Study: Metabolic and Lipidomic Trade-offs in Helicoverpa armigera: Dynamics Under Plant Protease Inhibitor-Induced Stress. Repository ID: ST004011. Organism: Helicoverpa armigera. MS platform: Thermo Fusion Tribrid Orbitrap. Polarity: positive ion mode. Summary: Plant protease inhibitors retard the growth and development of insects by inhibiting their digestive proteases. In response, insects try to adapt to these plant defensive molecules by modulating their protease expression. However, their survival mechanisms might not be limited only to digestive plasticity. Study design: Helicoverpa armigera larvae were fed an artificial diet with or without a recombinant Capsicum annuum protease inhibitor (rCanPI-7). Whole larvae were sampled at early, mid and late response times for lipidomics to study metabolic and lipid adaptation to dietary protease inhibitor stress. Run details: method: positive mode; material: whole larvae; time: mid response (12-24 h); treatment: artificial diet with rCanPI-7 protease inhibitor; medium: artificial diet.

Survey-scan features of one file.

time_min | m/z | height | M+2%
9.63 | 806.490 | 1.9e5 | -
9.63 | 447.114 | 1.9e5 | -
9.63 | 438.376 | 1.8e5 | -
9.63 | 413.415 | 1.7e5 | -
9.63 | 815.476 | 1.7e5 | -
9.63 | 702.532 | 1.7e5 | -
9.63 | 644.491 | 1.7e5 | -
9.63 | 312.163 | 1.6e5 | -
9.63 | 764.576 | 1.6e5 | -
9.63 | 385.348 | 1.6e5 | -
9.63 | 860.531 | 1.6e5 | -
9.63 | 651.526 | 1.5e5 | -
9.63 | 771.513 | 1.5e5 | -
9.63 | 756.514 | 1.5e5 | -
9.63 | 789.578 | 1.4e5 | -
9.63 | 550.453 | 1.4e5 | -
9.63 | 599.376 | 1.4e5 | -
9.63 | 445.285 | 1.3e5 | -
9.63 | 309.240 | 1.1e5 | -
9.66 | 685.509 | 1.1e6 | -
9.66 | 793.494 | 2.1e5 | -
9.66 | 599.500 | 1.9e5 | -
9.66 | 785.539 | 1.5e5 | -
9.66 | 782.529 | 1.4e5 | -
9.66 | 434.394 | 8.5e4 | -
9.66 | 965.699 | 6.4e4 | -
9.69 | 762.502 | 9.7e5 | -
9.69 | 733.506 | 3.5e5 | -
9.69 | 703.534 | 3.2e5 | -
9.69 | 512.453 | 2.5e5 | -
9.69 | 509.077 | 2.3e5 | -
9.69 | 734.468 | 1.8e5 | -
9.69 | 555.351 | 1.7e5 | -
9.69 | 714.493 | 1.3e5 | -
9.69 | 808.508 | 8.8e4 | -
9.69 | 521.416 | 7.2e4 | -
9.69 | 758.493 | 7.0e4 | -
9.72 | 512.530 | 5.1e5 | -
9.72 | 512.536 | 4.5e5 | -
9.72 | 602.404 | 3.3e5 | -
9.72 | 1045.976 | 2.4e5 | -
9.72 | 515.960 | 2.3e5 | -
9.72 | 844.503 | 2.2e5 | -
9.72 | 870.544 | 8.9e4 | -
9.75 | 657.503 | 8.6e5 | -
9.75 | 613.440 | 6.6e5 | -
9.75 | 772.545 | 2.6e5 | -
9.75 | 549.448 | 2.5e5 | -
9.75 | 619.487 | 2.3e5 | -
9.75 | 516.437 | 1.9e5 | -
9.75 | 629.414 | 1.5e5 | -
9.75 | 804.596 | 1.5e5 | -
9.75 | 606.476 | 5.6e4 | -
9.78 | 826.531 | 1.1e6 | -
9.78 | 608.485 | 1.0e6 | -
9.78 | 620.521 | 6.8e5 | -
9.78 | 850.453 | 4.8e5 | -
9.78 | 619.501 | 4.6e5 | -
9.78 | 566.475 | 4.3e5 | -
9.78 | 699.540 | 4.2e5 | -
9.78 | 613.419 | 3.0e5 | -
9.78 | 824.573 | 2.7e5 | -
9.78 | 571.430 | 2.3e5 | -
9.78 | 603.456 | 2.0e5 | -
9.78 | 542.475 | 1.8e5 | -
9.78 | 574.449 | 1.7e5 | -
9.78 | 602.481 | 9.4e4 | -
9.78 | 543.399 | 7.3e4 | -
9.81 | 716.519 | 8.4e5 | -
9.81 | 453.331 | 7.9e5 | -
9.81 | 677.529 | 6.7e5 | -
9.81 | 427.376 | 4.2e5 | -
9.81 | 672.573 | 3.6e5 | -
9.81 | 469.326 | 3.1e5 | -
9.81 | 598.500 | 2.1e5 | -
9.81 | 597.484 | 1.5e5 | -
9.84 | 447.344 | 1.1e6 | -
9.84 | 713.491 | 6.3e5 | -
9.84 | 539.520 | 4.2e5 | -
9.84 | 475.375 | 3.4e5 | -
9.84 | 785.584 | 3.0e5 | -
9.84 | 790.024 | 2.9e5 | -
9.84 | 557.453 | 2.1e5 | -
9.84 | 700.515 | 1.8e5 | -
9.88 | 781.594 | 1.1e6 | -
9.88 | 780.604 | 1.0e6 | 24
9.88 | 824.587 | 7.8e5 | 21
9.88 | 780.616 | 6.4e5 | -
9.88 | 758.565 | 5.2e5 | -
9.88 | 293.209 | 2.8e5 | -
9.88 | 496.506 | 2.5e5 | -
9.88 | 202.076 | 2.4e5 | -
9.88 | 305.267 | 2.1e5 | -
9.88 | 645.493 | 1.9e5 | -
9.88 | 796.544 | 1.8e5 | -
9.88 | 263.235 | 1.5e5 | -
9.88 | 680.476 | 1.4e5 | -
9.91 | 835.527 | 9.2e5 | -
9.91 | 639.527 | 8.1e5 | -
9.91 | 791.539 | 7.7e5 | -
